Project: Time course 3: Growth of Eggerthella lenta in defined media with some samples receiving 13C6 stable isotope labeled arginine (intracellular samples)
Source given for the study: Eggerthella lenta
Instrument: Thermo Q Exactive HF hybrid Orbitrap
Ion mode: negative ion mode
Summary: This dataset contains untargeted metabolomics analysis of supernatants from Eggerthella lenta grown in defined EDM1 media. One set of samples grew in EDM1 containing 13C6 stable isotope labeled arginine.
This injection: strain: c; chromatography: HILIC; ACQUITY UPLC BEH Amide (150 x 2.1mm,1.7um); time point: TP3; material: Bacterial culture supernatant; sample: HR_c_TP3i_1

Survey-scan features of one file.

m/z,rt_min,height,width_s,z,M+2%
336.859,9.94,4.7e4,4,-,-
346.814,9.94,3.1e4,3,-,-
375.060,9.94,2.3e4,3,-,-
102.932,9.94,2.2e4,20,-,-
174.938,9.94,2.2e4,4,-,-
115.943,9.94,2.1e4,10,-,-
237.888,9.95,1.8e5,5,-,-
179.883,9.95,1.6e5,4,-,-
260.840,9.95,1.6e5,3,1,7
195.927,9.95,1.3e5,3,-,-
216.854,9.95,1.2e5,17,-,-
261.836,9.95,1.1e5,3,-,-
97.960,9.95,9.8e4,4,-,-
99.926,9.95,9.5e4,88,-,-
101.934,9.95,9.2e4,25,-,-
276.842,9.95,7.7e4,3,-,-
257.845,9.95,6.2e4,4,-,-
197.886,9.95,6.2e4,4,-,-
98.939,9.95,5.6e4,9,-,-
160.936,9.95,4.7e4,36,-,-
218.905,9.95,4.7e4,4,-,-
246.977,9.95,3.7e4,4,-,-
311.889,9.95,3.7e4,4,-,-
79.957,9.95,3.3e4,5,-,-
251.868,9.95,3.3e4,3,-,-
251.904,9.95,3.2e4,4,-,-
164.948,9.95,3.1e4,6,-,-
185.947,9.95,2.9e4,32,-,-
180.883,9.95,2.2e4,4,-,-
157.931,9.95,1.9e4,7,-,-
198.881,9.95,1.9e4,4,-,-
64.960,9.95,1.5e4,3,-,-
229.937,9.96,1.3e5,33,1,-
233.930,9.96,8.1e4,33,-,-
294.862,9.96,6.9e4,6,-,-
188.942,9.96,5.7e4,32,1,-
153.869,9.96,4.7e4,14,-,-
186.934,9.96,4.6e4,5,-,-
136.892,9.96,4.2e4,25,-,-
314.887,9.96,3.7e4,4,-,-
